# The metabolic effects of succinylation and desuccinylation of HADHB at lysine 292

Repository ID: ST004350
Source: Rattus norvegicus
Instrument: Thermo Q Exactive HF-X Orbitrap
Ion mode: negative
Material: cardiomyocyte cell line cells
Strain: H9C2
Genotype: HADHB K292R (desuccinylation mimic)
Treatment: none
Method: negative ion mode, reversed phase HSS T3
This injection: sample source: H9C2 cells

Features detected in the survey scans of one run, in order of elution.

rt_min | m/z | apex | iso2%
0.95 | 138.0188 | 9.5e5 | -
0.96 | 139.9838 | 5.6e6 | -
0.96 | 240.9758 | 4.7e6 | -
0.96 | 140.0106 | 4.6e6 | -
0.96 | 104.0341 | 3.7e6 | -
0.96 | 242.0793 | 3.5e6 | -
0.96 | 203.0200 | 3.2e6 | -
0.96 | 353.0082 | 1.9e6 | -
0.96 | 197.9693 | 1.8e6 | -
0.96 | 127.0503 | 1.5e6 | -
0.96 | 410.9656 | 1.0e6 | -
0.97 | 102.0551 | 4.9e6 | -
0.97 | 168.0420 | 4.4e6 | -
0.97 | 243.9664 | 4.2e6 | -
0.97 | 357.0489 | 4.0e6 | -
0.97 | 335.0680 | 3.7e6 | -
0.97 | 277.0329 | 3.7e6 | -
0.97 | 130.0609 | 3.2e6 | -
0.97 | 415.0065 | 2.8e6 | -
0.97 | 280.0348 | 2.6e6 | -
0.97 | 183.9619 | 2.6e6 | -
0.97 | 158.8455 | 2.5e6 | -
0.97 | 172.8300 | 1.9e6 | -
0.97 | 292.0707 | 1.5e6 | -
0.97 | 131.0337 | 1.3e6 | -
0.97 | 130.0501 | 1.0e6 | -
0.97 | 99.0078 | 8.4e5 | -
0.99 | 266.0038 | 5.0e6 | -
0.99 | 195.0520 | 4.3e6 | -
0.99 | 448.7613 | 3.8e6 | -
0.99 | 346.7740 | 2.8e6 | -
0.99 | 394.7971 | 2.6e6 | -
0.99 | 218.1030 | 2.5e6 | -
0.99 | 244.0218 | 2.4e6 | -
0.99 | 172.8419 | 2.4e6 | -
0.99 | 452.7566 | 2.2e6 | -
0.99 | 336.8397 | 2.1e6 | -
0.99 | 170.8326 | 1.9e6 | -
0.99 | 534.7414 | 1.8e6 | -
0.99 | 278.8584 | 1.3e6 | -
1.00 | 136.9165 | 5.8e6 | -
1.00 | 250.8597 | 5.7e6 | -
1.00 | 396.8422 | 4.5e6 | -
1.00 | 170.9011 | 4.5e6 | -
1.00 | 454.8004 | 3.6e6 | -
1.00 | 153.8677 | 3.6e6 | -
1.00 | 310.8640 | 3.5e6 | -
1.00 | 256.0593 | 3.2e6 | -
1.00 | 514.8003 | 2.9e6 | -
1.00 | 174.8390 | 2.9e6 | -
1.00 | 286.8188 | 2.8e6 | -
1.00 | 512.7566 | 2.6e6 | -
1.00 | 256.8759 | 2.4e6 | -
1.00 | 510.7619 | 2.4e6 | -
1.00 | 290.8608 | 2.3e6 | -
1.00 | 348.8197 | 2.2e6 | -
1.00 | 228.8605 | 2.1e6 | -
1.00 | 408.7742 | 2.0e6 | -
1.00 | 138.9135 | 1.9e6 | -
1.00 | 168.8352 | 1.4e6 | -
1.00 | 506.7214 | 1.3e6 | -
1.00 | 96.7186 | 1.3e6 | -
1.00 | 258.8731 | 1.3e6 | -
1.00 | 220.0313 | 1.2e6 | -
1.00 | 96.9173 | 1.2e6 | -
1.00 | 296.8685 | 1.2e6 | -
1.00 | 230.8580 | 1.1e6 | -
1.00 | 233.1541 | 1.1e6 | -
1.00 | 168.0268 | 8.5e5 | -
1.01 | 197.0216 | 6.0e6 | -
1.01 | 452.8040 | 5.3e6 | -
1.01 | 252.9042 | 5.1e6 | -
1.01 | 232.9015 | 2.7e6 | -
1.01 | 252.8564 | 2.5e6 | -
1.01 | 201.8010 | 2.4e6 | -
1.01 | 172.8983 | 2.3e6 | -
1.01 | 199.0184 | 2.1e6 | -
1.01 | 105.0179 | 1.8e6 | -
1.01 | 572.7635 | 1.6e6 | -
1.01 | 166.8596 | 1.0e6 | -
1.01 | 410.7697 | 8.8e5 | -
1.01 | 468.7764 | 8.7e5 | -
1.01 | 464.7358 | 7.9e5 | -
1.02 | 348.7713 | 1.7e6 | -
1.02 | 302.0654 | 1.5e6 | -
1.02 | 476.7817 | 1.4e6 | -
1.04 | 350.8151 | 1.8e6 | -
1.04 | 134.9484 | 1.1e6 | -
1.05 | 110.9842 | 4.7e6 | -
1.05 | 159.9645 | 1.5e6 | -
1.05 | 193.8149 | 1.4e6 | -
1.06 | 128.9768 | 1.6e6 | -
1.06 | 296.8213 | 7.3e5 | -
1.09 | 152.8713 | 1.1e6 | -
1.09 | 150.0009 | 7.4e5 | -
1.10 | 229.0484 | 4.6e6 | -
1.10 | 231.0448 | 1.3e6 | -
1.11 | 240.9767 | 5.3e6 | -
1.11 | 252.4900 | 4.6e6 | -
1.11 | 318.8762 | 2.8e6 | -
1.11 | 115.0025 | 2.6e6 | -
1.11 | 478.8243 | 2.6e6 | -
1.11 | 281.0536 | 1.8e6 | -
1.11 | 97.2189 | 1.3e6 | -
1.12 | 136.8908 | 4.2e6 | -
1.12 | 674.7818 | 3.8e6 | -
1.12 | 514.8067 | 3.1e6 | -
1.12 | 80.9622 | 2.2e6 | -
1.12 | 352.8595 | 1.6e6 | -
1.14 | 156.9899 | 5.0e6 | -
1.14 | 532.8412 | 4.6e6 | -
1.14 | 273.0376 | 4.4e6 | -
1.14 | 652.7991 | 3.1e6 | -
1.14 | 185.0217 | 2.8e6 | -
1.14 | 316.4207 | 2.7e6 | -
1.14 | 259.0225 | 2.7e6 | -
1.14 | 327.9346 | 2.7e6 | -
1.14 | 168.9897 | 2.7e6 | -
1.14 | 308.0990 | 2.3e6 | -
1.14 | 229.0112 | 2.0e6 | -
1.14 | 196.9503 | 1.8e6 | -
1.14 | 158.9245 | 1.5e6 | -
1.14 | 240.4841 | 1.4e6 | -
1.15 | 184.9853 | 4.5e6 | -
1.15 | 272.0884 | 4.3e6 | -
1.15 | 328.0593 | 4.3e6 | -
1.15 | 147.0290 | 3.8e6 | -
1.15 | 338.9873 | 3.7e6 | -
1.15 | 481.9759 | 3.4e6 | -
1.15 | 362.0505 | 3.2e6 | -
1.15 | 166.0171 | 2.8e6 | -
1.15 | 97.9583 | 2.7e6 | -
1.15 | 154.9180 | 2.6e6 | -
1.15 | 698.0798 | 2.4e6 | -
1.15 | 126.9973 | 2.3e6 | -
1.15 | 112.0140 | 2.1e6 | -
1.15 | 110.9748 | 2.0e6 | -
1.16 | 187.0004 | 5.6e6 | -
1.16 | 216.0432 | 4.8e6 | -
1.16 | 170.0230 | 4.7e6 | -
1.16 | 545.9803 | 4.7e6 | -
1.16 | 633.1260 | 4.3e6 | -
1.16 | 341.0383 | 3.8e6 | -
1.16 | 164.0112 | 3.3e6 | -
1.16 | 524.0006 | 2.8e6 | -
1.16 | 111.0074 | 2.7e6 | -
1.16 | 174.0401 | 2.1e6 | -
1.16 | 472.8171 | 1.0e6 | -
1.17 | 482.9600 | 3.1e6 | -
1.17 | 300.0237 | 1.8e6 | -
1.17 | 208.0281 | 1.0e6 | -
1.19 | 118.0287 | 4.0e6 | -
1.19 | 337.0991 | 1.7e6 | -
1.19 | 166.0631 | 1.1e6 | -
1.19 | 321.0499 | 9.9e5 | -
1.20 | 116.0704 | 5.8e6 | -
1.20 | 288.0057 | 4.6e6 | -
1.20 | 228.0022 | 3.5e6 | -
1.20 | 506.9909 | 2.3e6 | -
1.20 | 359.0811 | 2.3e6 | -
1.20 | 345.9636 | 1.8e6 | -
1.20 | 96.9864 | 1.8e6 | -
1.20 | 185.9933 | 1.1e6 | -
1.20 | 310.8638 | 1.1e6 | -
1.21 | 136.1238 | 5.0e6 | -
1.21 | 235.1072 | 4.6e6 | -
1.21 | 272.8417 | 2.8e6 | -
1.21 | 173.1072 | 2.1e6 | -
1.21 | 328.1674 | 1.1e6 | -
1.21 | 328.8034 | 9.5e5 | -
1.21 | 131.0840 | 8.6e5 | -
1.22 | 303.0506 | 5.0e6 | -
1.22 | 195.0886 | 4.6e6 | -
1.22 | 228.0636 | 3.4e6 | -
1.22 | 452.8029 | 2.4e6 | -
1.22 | 221.0667 | 1.9e6 | -
1.22 | 290.2069 | 1.7e6 | -
1.22 | 92.9235 | 1.0e6 | -
1.22 | 133.0496 | 1.0e6 | -
1.24 | 257.0898 | 3.8e6 | -
1.24 | 197.0862 | 1.8e6 | -
1.24 | 567.9598 | 1.5e6 | -
1.24 | 305.0475 | 1.4e6 | -
1.24 | 330.8003 | 1.4e6 | -
1.24 | 152.0014 | 6.9e5 | -
1.25 | 188.0452 | 3.8e6 | -
1.25 | 263.0432 | 2.1e6 | -
1.25 | 190.0424 | 1.2e6 | -
1.25 | 628.0551 | 1.2e6 | -
1.25 | 535.8715 | 8.8e5 | -
1.25 | 170.9011 | 8.7e5 | -
1.26 | 390.8030 | 1.8e6 | -
1.26 | 392.8003 | 1.6e6 | -
1.26 | 365.0492 | 1.4e6 | -
1.26 | 380.0605 | 1.3e6 | -
1.26 | 536.7849 | 9.9e5 | -
1.26 | 240.4841 | 9.8e5 | -
1.26 | 148.9789 | 8.2e5 | -
1.26 | 101.0194 | 7.5e5 | -
1.27 | 448.0060 | 2.3e6 | -
